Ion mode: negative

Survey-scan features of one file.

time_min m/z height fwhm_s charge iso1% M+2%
4.26 389.126 6.6e1 4 - - -
4.27 594.409 1.4e1 2 - - -
4.28 825.245 5.0e1 3 - - -
4.28 916.288 4.9e1 3 1 37 -
4.28 262.071 1.8e1 3 - - -
4.29 667.195 4.3e1 5 - - -
4.29 1249.320 3.8e1 4 - - -
4.29 101.028 3.8e1 3 - - -
4.29 161.048 3.0e1 5 - - -
4.29 467.017 1.4e1 4 - - -
4.29 386.007 8.1e0 4 - - -
4.29 118.995 7.9e0 10 - - -
4.30 664.089 9.1e0 4 - - -
4.31 1360.383 2.8e1 3 - - -
4.32 581.192 3.8e1 4 - - -
4.32 657.168 1.9e1 4 2 55 -
4.33 535.191 6.4e1 3 1 31 -
4.35 615.225 1.6e1 4 - - -
4.36 755.211 7.6e1 4 - - -
4.36 513.214 5.6e1 3 - - -
4.36 102.951 2.6e1 24 - - -
4.36 206.978 1.8e1 4 - - -
4.36 901.253 2.5e1 5 - - -
4.36 115.924 1.3e1 11 - - -
4.36 100.939 9.1e0 5 - - -
4.36 146.937 7.9e0 6 - - -
4.37 591.182 4.4e1 3 - - -
4.38 813.336 1.8e1 5 - - -
4.39 530.106 4.8e1 4 - - -
4.39 852.161 2.5e1 4 - - -
4.39 162.983 1.8e1 4 - - -
4.39 529.092 9.1e0 4 - - -
4.40 530.114 4.5e1 4 - - -
4.41 432.202 1.5e1 5 - - -
4.41 761.256 8.1e0 6 - - -
4.41 146.942 1.7e1 9 - - -
4.41 447.051 1.2e1 7 - - -
4.43 581.184 4.3e1 3 - - -
4.43 975.328 9.1e0 5 - - -
4.44 419.143 7.9e1 4 1 30 -
4.44 777.257 2.3e1 4 - - -
4.44 522.196 2.1e1 5 - - -
4.44 620.130 2.0e1 5 - - -
4.44 103.923 1.5e1 4 - - -
4.45 740.232 3.3e1 4 - - -
4.45 778.277 1.4e1 6 - - -
4.46 521.207 5.3e1 4 - - -
4.46 514.191 1.7e1 4 - - -
4.47 799.316 1.2e1 4 - - -
4.47 975.387 8.1e0 5 - - -
4.47 730.232 8.1e0 4 - - -
4.47 797.324 6.7e1 3 - - -
4.47 617.254 2.3e1 3 - - -
4.47 828.321 1.6e1 3 - - -
4.48 813.319 7.5e1 3 - - -
4.48 145.932 1.5e1 5 - - -
4.48 112.986 6.3e0 4 - - -
4.49 134.989 1.3e1 7 - - -
4.51 423.191 5.9e1 3 - - -
4.51 102.954 2.3e1 4 - - -
4.52 547.989 6.6e1 4 - - -
4.52 385.152 6.3e1 4 - - -
4.52 223.103 3.3e1 4 - - -
4.52 128.933 8.4e0 4 - - -
4.53 1025.280 5.8e1 3 - - -
4.53 525.057 5.7e1 4 - - -
4.53 529.984 5.2e1 3 - - -
4.53 532.987 4.2e1 3 - - -
4.53 519.032 3.0e1 5 - - -
4.53 1000.196 2.8e1 3 - - -
4.53 571.995 2.3e1 3 - - -
4.53 115.922 2.1e1 6 - - -
4.53 103.927 1.0e1 5 - - -
4.54 283.999 4.4e1 2 - - -
4.54 332.018 3.5e1 4 - - -
4.54 578.987 3.5e1 4 - - -
4.54 547.027 3.3e1 4 - - -
4.54 152.899 3.2e1 4 - - -
4.54 479.293 1.8e1 4 - - -
4.54 565.976 1.4e1 4 - - -
4.54 565.033 1.0e1 4 - - -
4.55 466.071 4.4e1 2 - - -
4.55 116.933 4.2e1 5 - - -
4.55 493.059 3.7e1 4 - - -
4.55 1219.317 8.1e0 3 - - -
4.56 581.196 3.0e1 4 - - -
4.56 917.183 2.5e1 3 - - -
4.56 512.058 2.2e1 3 - - -
4.57 492.107 1.2e1 4 - - -
4.59 723.217 2.8e1 4 - - -
4.59 591.187 1.6e1 3 - - -
4.59 146.938 1.4e1 6 - - -
4.60 753.231 7.5e1 3 1 50 -
4.60 839.296 9.1e0 6 - - -
4.61 675.122 8.0e1 3 - - -
4.61 630.065 5.2e1 5 - - -
4.61 722.090 3.4e1 3 - - -
4.61 666.044 1.9e1 4 - - -
4.61 719.108 1.3e1 4 - - -
4.61 745.065 1.0e1 4 - - -
